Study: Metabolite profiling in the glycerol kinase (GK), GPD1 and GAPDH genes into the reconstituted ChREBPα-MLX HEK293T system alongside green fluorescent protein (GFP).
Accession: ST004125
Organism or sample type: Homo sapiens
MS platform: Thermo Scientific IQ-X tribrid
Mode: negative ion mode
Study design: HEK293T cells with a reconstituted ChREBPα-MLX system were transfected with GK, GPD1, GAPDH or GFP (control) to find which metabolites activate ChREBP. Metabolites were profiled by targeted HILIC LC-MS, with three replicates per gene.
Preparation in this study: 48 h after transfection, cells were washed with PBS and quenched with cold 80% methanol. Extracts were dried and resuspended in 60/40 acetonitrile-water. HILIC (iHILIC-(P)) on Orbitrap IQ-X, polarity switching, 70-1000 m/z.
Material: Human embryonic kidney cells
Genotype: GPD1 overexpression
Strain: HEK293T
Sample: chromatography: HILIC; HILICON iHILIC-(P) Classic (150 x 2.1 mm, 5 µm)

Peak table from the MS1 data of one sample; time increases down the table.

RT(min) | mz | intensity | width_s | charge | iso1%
6.10 | 125.036 | 1.3e5 | 7 | - | -
6.10 | 279.099 | 6.7e4 | 13 | - | -
6.10 | 78.986 | 6.4e4 | 9 | - | -
6.10 | 305.081 | 5.3e4 | 7 | - | -
6.10 | 204.051 | 2.4e4 | 15 | - | -
6.10 | 290.070 | 2.3e4 | 9 | - | -
6.10 | 120.012 | 1.6e4 | 26 | - | -
6.12 | 125.001 | 1.4e5 | 7 | - | -
6.12 | 130.957 | 5.7e4 | 14 | - | -
6.12 | 158.046 | 5.3e4 | 10 | - | -
6.12 | 292.072 | 4.7e4 | 10 | - | -
6.12 | 155.071 | 3.9e4 | 7 | - | -
6.12 | 273.098 | 2.8e4 | 9 | - | -
6.12 | 132.954 | 2.5e4 | 14 | - | -
6.12 | 289.086 | 2.2e4 | 6 | - | -
6.12 | 100.004 | 1.9e4 | 16 | - | -
6.12 | 199.061 | 1.8e4 | 13 | - | -
6.12 | 308.187 | 1.7e4 | 12 | - | -
6.12 | 116.900 | 1.3e4 | 16 | - | -
6.14 | 293.010 | 2.3e5 | 7 | 1 | 8
6.14 | 242.078 | 2.0e5 | 10 | - | -
6.14 | 118.051 | 1.9e5 | 7 | - | -
6.14 | 126.031 | 1.8e5 | 7 | - | -
6.14 | 293.068 | 1.7e5 | 10 | - | -
6.14 | 147.030 | 9.5e4 | 13 | - | -
6.14 | 169.834 | 8.3e4 | 13 | - | -
6.14 | 167.837 | 7.1e4 | 12 | - | -
6.14 | 371.103 | 6.1e4 | 7 | - | -
6.14 | 256.989 | 4.9e4 | 6 | - | -
6.14 | 148.991 | 3.8e4 | 6 | - | -
6.14 | 221.012 | 3.7e4 | 10 | - | -
6.14 | 301.109 | 3.5e4 | 7 | - | -
6.14 | 157.050 | 3.2e4 | 17 | - | -
6.14 | 156.066 | 2.9e4 | 13 | - | -
6.14 | 231.087 | 2.8e4 | 16 | - | -
6.14 | 327.181 | 2.8e4 | 24 | - | -
6.14 | 337.085 | 2.4e4 | 7 | - | -
6.14 | 86.025 | 2.4e4 | 13 | - | -
6.14 | 131.091 | 2.3e4 | 12 | - | -
6.14 | 140.072 | 2.0e4 | 13 | - | -
6.14 | 111.009 | 1.7e4 | 13 | - | -
6.14 | 505.215 | 1.7e4 | 6 | - | -
6.17 | 245.114 | 2.0e5 | 10 | - | -
6.17 | 302.105 | 1.6e5 | 9 | 1 | 14
6.17 | 338.082 | 1.2e5 | 10 | 1 | 17
6.17 | 227.104 | 9.2e4 | 10 | - | -
6.17 | 274.999 | 7.9e4 | 7 | - | -
6.17 | 265.148 | 7.8e4 | 24 | - | -
6.17 | 276.109 | 7.2e4 | 7 | - | -
6.17 | 112.040 | 6.1e4 | 12 | - | -
6.17 | 239.023 | 5.2e4 | 7 | - | -
6.17 | 189.077 | 4.7e4 | 12 | - | -
6.17 | 282.084 | 4.6e4 | 7 | - | -
6.17 | 318.061 | 4.3e4 | 9 | - | -
6.17 | 130.039 | 4.1e4 | 13 | - | -
6.17 | 107.035 | 3.6e4 | 13 | - | -
6.17 | 188.075 | 2.7e4 | 14 | - | -
6.17 | 102.056 | 2.6e4 | 16 | - | -
6.17 | 264.059 | 2.5e4 | 14 | - | -
6.17 | 445.083 | 2.5e4 | 4 | - | -
6.17 | 257.103 | 2.4e4 | 12 | - | -
6.17 | 433.194 | 2.4e4 | 10 | - | -
6.17 | 207.978 | 2.3e4 | 10 | - | -
6.17 | 221.066 | 2.2e4 | 6 | - | -
6.17 | 309.171 | 2.1e4 | 25 | - | -
6.17 | 215.092 | 2.0e4 | 16 | - | -
6.17 | 259.119 | 1.9e4 | 7 | - | -
6.17 | 328.151 | 1.9e4 | 12 | - | -
6.17 | 82.030 | 1.8e4 | 16 | - | -
6.17 | 263.113 | 1.7e4 | 9 | - | -
6.17 | 184.061 | 1.5e4 | 15 | - | -
6.17 | 91.040 | 1.4e4 | 13 | - | -
6.17 | 114.379 | 1.4e4 | 6 | - | -
6.19 | 125.001 | 2.2e5 | 10 | - | -
6.19 | 290.099 | 2.0e5 | 7 | - | -
6.19 | 88.004 | 1.2e5 | 14 | - | -
6.19 | 277.073 | 1.2e5 | 7 | - | -
6.19 | 337.095 | 1.2e5 | 7 | - | -
6.19 | 288.778 | 1.2e5 | 14 | - | -
6.19 | 130.051 | 1.1e5 | 16 | - | -
6.19 | 118.992 | 9.5e4 | 10 | - | -
6.19 | 136.863 | 8.4e4 | 16 | - | -
6.19 | 248.973 | 7.1e4 | 10 | - | -
6.19 | 98.025 | 6.6e4 | 16 | - | -
6.19 | 185.057 | 6.3e4 | 16 | - | -
6.19 | 202.083 | 6.2e4 | 10 | - | -
6.19 | 127.015 | 5.9e4 | 16 | - | -
6.19 | 95.014 | 5.0e4 | 10 | - | -
6.19 | 129.019 | 4.7e4 | 14 | - | -
6.19 | 100.040 | 4.2e4 | 16 | - | -
6.19 | 290.775 | 3.8e4 | 14 | - | -
6.19 | 572.257 | 3.1e4 | 6 | - | -
6.19 | 259.082 | 3.0e4 | 10 | - | -
6.19 | 261.098 | 2.9e4 | 4 | - | -
6.19 | 99.009 | 2.8e4 | 14 | - | -
6.19 | 228.051 | 2.7e4 | 7 | - | -
6.19 | 247.082 | 2.4e4 | 12 | - | -
6.19 | 153.030 | 2.3e4 | 14 | - | -
6.19 | 279.039 | 2.2e4 | 24 | - | -
6.19 | 80.965 | 2.1e4 | 14 | - | -
6.19 | 293.176 | 2.1e4 | 13 | - | -
6.19 | 209.976 | 1.8e4 | 7 | - | -
6.19 | 127.076 | 1.8e4 | 12 | - | -
6.19 | 239.140 | 1.7e4 | 13 | - | -
6.19 | 165.075 | 1.7e4 | 9 | - | -
6.19 | 317.109 | 1.6e4 | 7 | - | -
6.19 | 103.004 | 1.4e4 | 18 | - | -
6.19 | 170.082 | 1.4e4 | 17 | - | -
6.22 | 134.865 | 2.3e5 | 14 | - | -
6.22 | 232.065 | 2.0e5 | 10 | - | -
6.22 | 206.013 | 2.0e5 | 9 | - | -
6.22 | 116.035 | 2.0e5 | 14 | - | -
6.22 | 193.013 | 2.0e5 | 7 | - | -
6.22 | 135.895 | 1.4e5 | 9 | - | -
6.22 | 273.109 | 1.4e5 | 7 | - | -
6.22 | 162.839 | 1.3e5 | 10 | - | -
6.22 | 160.842 | 1.3e5 | 6 | - | -
6.22 | 217.082 | 1.2e5 | 7 | - | -
6.22 | 85.029 | 1.1e5 | 10 | - | -
6.22 | 217.017 | 1.1e5 | 10 | - | -
6.22 | 112.999 | 1.1e5 | 14 | - | -
6.22 | 317.099 | 1.1e5 | 7 | - | -
6.22 | 76.970 | 1.0e5 | 14 | - | -
6.22 | 260.089 | 9.8e4 | 6 | - | -
6.22 | 99.926 | 9.6e4 | 6 | - | -
6.22 | 217.020 | 8.9e4 | 9 | - | -
6.22 | 197.808 | 8.6e4 | 10 | - | -
6.22 | 126.905 | 8.3e4 | 14 | - | -
6.22 | 230.078 | 8.1e4 | 6 | - | -
6.22 | 85.004 | 7.8e4 | 16 | - | -
6.22 | 125.024 | 7.2e4 | 12 | - | -
6.22 | 132.900 | 6.8e4 | 7 | - | -
6.22 | 195.010 | 5.7e4 | 7 | - | -
6.22 | 191.020 | 5.6e4 | 13 | - | -
6.22 | 137.892 | 5.4e4 | 6 | - | -
6.22 | 397.116 | 4.9e4 | 7 | - | -
6.22 | 114.902 | 4.8e4 | 14 | - | -
6.22 | 254.080 | 4.7e4 | 10 | - | -
6.22 | 204.087 | 4.4e4 | 7 | - | -
6.22 | 103.040 | 3.7e4 | 16 | - | -
6.22 | 170.997 | 3.6e4 | 24 | - | -
6.22 | 215.869 | 3.5e4 | 9 | - | -
6.22 | 269.088 | 3.5e4 | 9 | - | -
6.22 | 214.201 | 3.5e4 | 9 | - | -
6.22 | 72.993 | 3.4e4 | 16 | - | -
6.22 | 115.004 | 3.1e4 | 14 | - | -
6.22 | 177.040 | 3.1e4 | 18 | - | -
6.22 | 83.014 | 2.7e4 | 10 | - | -
6.22 | 159.066 | 2.7e4 | 13 | - | -
6.22 | 267.072 | 2.6e4 | 9 | - | -
6.22 | 96.009 | 2.6e4 | 14 | - | -
6.22 | 187.042 | 2.5e4 | 9 | - | -
6.22 | 145.025 | 2.4e4 | 13 | - | -
6.22 | 308.099 | 2.4e4 | 9 | - | -
6.22 | 173.045 | 2.4e4 | 12 | - | -
6.22 | 138.020 | 2.3e4 | 13 | - | -
6.22 | 168.989 | 2.1e4 | 12 | - | -
6.22 | 172.830 | 2.0e4 | 10 | - | -
6.22 | 174.041 | 2.0e4 | 13 | - | -
6.22 | 187.072 | 1.9e4 | 12 | - | -
6.22 | 186.077 | 1.8e4 | 10 | - | -
6.22 | 139.051 | 1.8e4 | 12 | - | -
6.22 | 196.065 | 1.8e4 | 13 | - | -
6.22 | 103.015 | 1.7e4 | 14 | - | -
6.22 | 168.836 | 1.6e4 | 16 | - | -
6.22 | 138.860 | 1.6e4 | 14 | - | -
6.22 | 185.082 | 1.6e4 | 20 | - | -
6.22 | 544.225 | 1.5e4 | 10 | - | -
6.24 | 110.899 | 2.3e5 | 13 | - | -
6.24 | 259.130 | 2.0e5 | 10 | - | -
6.24 | 114.031 | 1.5e5 | 7 | - | -
6.24 | 162.982 | 1.2e5 | 14 | - | -
6.24 | 74.025 | 1.1e5 | 16 | - | -
6.24 | 319.006 | 1.1e5 | 9 | - | -
6.24 | 205.052 | 1.0e5 | 9 | - | -
6.24 | 133.052 | 9.9e4 | 13 | - | -
6.24 | 164.012 | 9.5e4 | 13 | - | -
6.24 | 205.083 | 8.2e4 | 9 | - | -
6.24 | 275.070 | 8.2e4 | 6 | - | -
6.24 | 361.007 | 8.2e4 | 9 | - | -
6.24 | 158.082 | 7.8e4 | 14 | - | -
6.24 | 110.097 | 7.7e4 | 12 | - | -
6.24 | 126.998 | 7.7e4 | 16 | - | -
6.24 | 246.109 | 7.6e4 | 7 | - | -
6.24 | 262.061 | 6.2e4 | 12 | - | -
6.24 | 240.088 | 5.7e4 | 7 | - | -
6.24 | 73.029 | 5.7e4 | 13 | - | -
6.24 | 150.033 | 5.6e4 | 12 | - | -
6.24 | 140.010 | 5.0e4 | 7 | - | -
6.24 | 302.066 | 5.0e4 | 14 | - | -
6.24 | 212.023 | 4.9e4 | 6 | - | -
6.24 | 192.066 | 4.3e4 | 10 | - | -
6.24 | 84.009 | 4.0e4 | 13 | - | -
6.24 | 422.178 | 4.0e4 | 9 | - | -
6.24 | 166.009 | 3.7e4 | 13 | - | -
6.24 | 318.010 | 3.3e4 | 9 | - | -
6.24 | 133.014 | 3.2e4 | 10 | - | -
6.24 | 112.015 | 2.8e4 | 13 | - | -
6.24 | 201.077 | 2.8e4 | 17 | - | -
6.24 | 229.072 | 2.7e4 | 12 | - | -
